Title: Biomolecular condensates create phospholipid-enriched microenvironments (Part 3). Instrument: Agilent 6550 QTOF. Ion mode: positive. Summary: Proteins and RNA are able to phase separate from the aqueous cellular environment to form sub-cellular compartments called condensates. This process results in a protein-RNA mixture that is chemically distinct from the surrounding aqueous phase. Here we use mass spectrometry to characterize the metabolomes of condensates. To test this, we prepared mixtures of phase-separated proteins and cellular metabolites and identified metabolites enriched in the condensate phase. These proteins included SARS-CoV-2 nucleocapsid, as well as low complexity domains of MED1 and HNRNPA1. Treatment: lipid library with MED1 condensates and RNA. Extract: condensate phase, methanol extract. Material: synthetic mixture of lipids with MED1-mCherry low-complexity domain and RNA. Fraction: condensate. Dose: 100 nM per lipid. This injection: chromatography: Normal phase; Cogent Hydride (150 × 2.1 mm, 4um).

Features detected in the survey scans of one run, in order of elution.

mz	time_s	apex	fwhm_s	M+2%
328.213	521	1.0e4	50	-
269.174	521	9.5e3	49	-
354.285	521	9.0e3	48	-
309.279	521	7.8e3	41	-
239.199	521	7.6e3	41	-
357.271	521	7.3e3	10	-
278.259	521	7.2e3	42	-
279.230	521	7.0e3	42	-
263.235	522	3.1e4	114	-
255.123	522	2.7e4	86	-
269.247	522	2.2e4	97	-
791.562	522	2.0e4	14	-
297.241	522	1.6e4	71	-
346.010	522	1.6e4	82	-
254.175	522	1.6e4	63	-
271.194	522	1.3e4	41	-
249.185	522	1.2e4	52	-
215.128	522	1.2e4	52	-
207.066	522	1.2e4	51	-
229.143	522	1.1e4	51	-
235.130	522	9.0e3	45	-
197.119	522	8.9e3	39	-
281.176	522	7.5e3	40	-
270.172	522	7.3e3	31	-
289.250	523	1.4e4	54	-
224.209	523	1.4e4	62	-
278.182	523	1.3e4	68	-
338.233	523	1.1e4	50	-
191.105	523	1.1e4	48	-
152.071	523	9.7e3	45	-
314.267	523	7.5e3	6	-
553.251	523	7.3e3	6	-
149.023	524	2.9e4	123	-
154.086	524	2.1e4	92	-
206.079	524	1.7e4	34	-
229.179	524	9.1e3	49	-
195.109	524	8.3e3	15	-
824.485	524	7.7e3	9	-
278.208	524	7.1e3	41	-
272.224	524	6.7e3	38	-
167.108	525	9.9e3	47	-
261.221	525	7.7e3	34	-
136.060	525	7.0e3	15	-
64.015	525	6.9e3	39	-
199.098	525	6.8e3	39	-
100.050	526	3.0e4	12	-
217.083	526	1.5e4	29	-
238.224	526	9.9e3	48	-
169.170	527	4.7e4	11	-
742.394	527	1.9e4	11	-
251.137	527	8.0e3	8	-
363.164	528	9.1e3	15	-
236.097	528	8.7e3	42	-
281.137	528	7.9e3	19	-
764.376	528	7.9e3	8	-
644.427	528	7.8e3	10	-
231.164	528	6.0e3	5	-
307.262	528	5.6e3	5	-
358.210	529	3.1e4	9	-
778.399	529	7.7e3	8	-
164.091	529	5.0e3	4	-
277.104	530	3.6e4	14	-
146.045	530	1.4e4	15	-
148.096	530	7.2e3	12	-
330.261	530	6.1e3	10	-
370.334	530	5.2e3	10	-
144.066	531	1.7e4	12	-
413.275	531	7.1e3	9	-
233.077	532	4.8e4	15	-
302.039	532	1.2e4	12	-
291.157	532	1.0e4	12	-
777.546	533	7.9e3	11	-
251.132	533	6.3e3	12	-
240.161	533	5.6e3	10	-
324.189	533	5.3e3	10	-
148.060	534	2.7e4	24	-
202.180	534	1.2e4	12	-
315.257	534	1.0e4	36	-
223.158	534	9.1e3	6	-
342.060	534	8.8e3	11	-
226.075	534	7.7e3	10	-
612.092	534	7.6e3	7	-
111.053	534	7.3e3	18	-
247.220	534	6.1e3	6	-
245.177	534	6.0e3	11	-
233.111	534	4.7e3	6	-
155.081	535	2.8e4	15	-
410.219	535	1.9e4	14	-
287.229	535	1.1e4	46	-
426.288	535	9.4e3	43	-
58.064	535	8.1e3	15	-
383.323	535	7.3e3	19	-
147.077	535	6.2e3	27	-
634.076	535	5.9e3	5	-
346.260	535	5.7e3	9	-
358.296	535	5.3e3	15	-
193.123	535	4.7e3	12	-
426.213	536	2.5e4	15	-
114.065	536	2.3e4	17	-
256.192	536	7.7e3	42	-
337.210	536	6.7e3	28	-
228.201	536	5.5e3	34	-
183.137	536	5.2e3	10	-
392.287	536	5.1e3	12	-
253.143	537	1.2e4	52	-
239.125	537	1.1e4	7	-
285.172	537	9.4e3	47	-
212.022	537	8.1e3	9	-
227.129	537	7.3e3	12	-
432.242	537	7.2e3	30	-
327.079	537	6.2e3	20	-
179.108	537	5.2e3	11	-
284.195	537	5.1e3	8	-
353.233	538	2.4e4	105	-
444.224	538	8.9e3	13	-
376.212	538	7.7e3	21	-
234.185	538	7.7e3	28	-
261.106	538	5.9e3	7	-
397.340	538	5.4e3	9	-
194.154	538	5.2e3	32	-
215.067	538	2.0e4	10	-
313.195	538	1.9e4	68	-
813.573	538	1.2e4	14	-
324.216	538	1.0e4	50	-
396.241	538	9.5e3	9	-
74.059	538	8.5e3	11	-
216.124	538	7.2e3	9	-
299.161	538	6.4e3	31	-
73.075	538	6.2e3	31	-
254.145	538	6.1e3	23	-
241.145	538	5.4e3	4	-
192.101	538	5.2e3	17	-
182.080	538	4.5e3	8	-
412.234	540	1.6e4	12	-
430.246	540	1.4e4	11	-
313.238	540	1.4e4	66	-
285.209	540	1.4e4	37	-
190.091	540	1.2e4	19	-
425.289	540	1.2e4	47	-
205.159	540	1.2e4	50	-
257.176	540	1.1e4	6	-
444.258	540	9.7e3	9	-
243.195	540	9.6e3	50	-
104.070	540	8.2e3	28	-
413.271	540	7.6e3	13	-
265.214	540	7.4e3	40	-
309.121	540	7.2e3	7	-
215.165	540	7.0e3	37	-
371.002	540	6.6e3	6	-
155.106	540	6.5e3	22	-
298.277	540	5.7e3	7	-
353.012	540	5.1e3	6	-
740.464	541	4.8e4	16	11
379.250	541	1.5e4	17	-
168.102	541	1.1e4	46	-
208.132	541	8.1e3	24	-
258.208	541	6.0e3	35	-
814.577	541	5.3e3	9	-
212.200	541	4.5e3	12	-
72.044	542	1.7e4	30	-
252.125	542	9.0e3	23	-
97.074	542	7.9e3	39	-
245.179	542	7.3e3	10	-
167.080	542	6.7e3	26	-
218.138	542	6.1e3	31	-
119.053	542	6.0e3	20	-
329.096	542	5.9e3	8	-
295.262	542	5.7e3	26	-
344.227	542	5.6e3	15	-
429.258	542	5.6e3	7	-
291.198	542	5.5e3	11	-
204.117	542	5.1e3	14	-
265.141	542	5.0e3	8	-
97.064	542	4.9e3	9	-
361.348	542	4.9e3	8	-
162.004	543	2.2e4	12	-
219.100	543	2.2e4	51	-
283.225	543	1.7e4	72	-
185.153	543	1.2e4	53	-
339.229	543	8.2e3	40	-
365.244	543	7.8e3	41	-
399.249	543	7.4e3	32	-
376.994	543	7.1e3	6	-
459.271	543	6.0e3	26	-
240.162	543	5.6e3	16	-
250.222	543	5.2e3	25	-
359.008	543	5.0e4	9	-
347.183	543	3.3e4	46	-
261.084	543	2.1e4	12	-
209.189	543	2.0e4	97	-
336.236	543	1.2e4	44	-
709.017	543	1.0e4	10	-
711.013	543	1.0e4	7	-
713.011	543	1.0e4	7	-
178.107	543	8.4e3	10	-
357.303	543	7.2e3	30	-
261.165	543	6.7e3	6	-
242.217	543	5.7e3	34	-
234.149	543	5.2e3	17	-
191.143	543	4.9e3	6	-
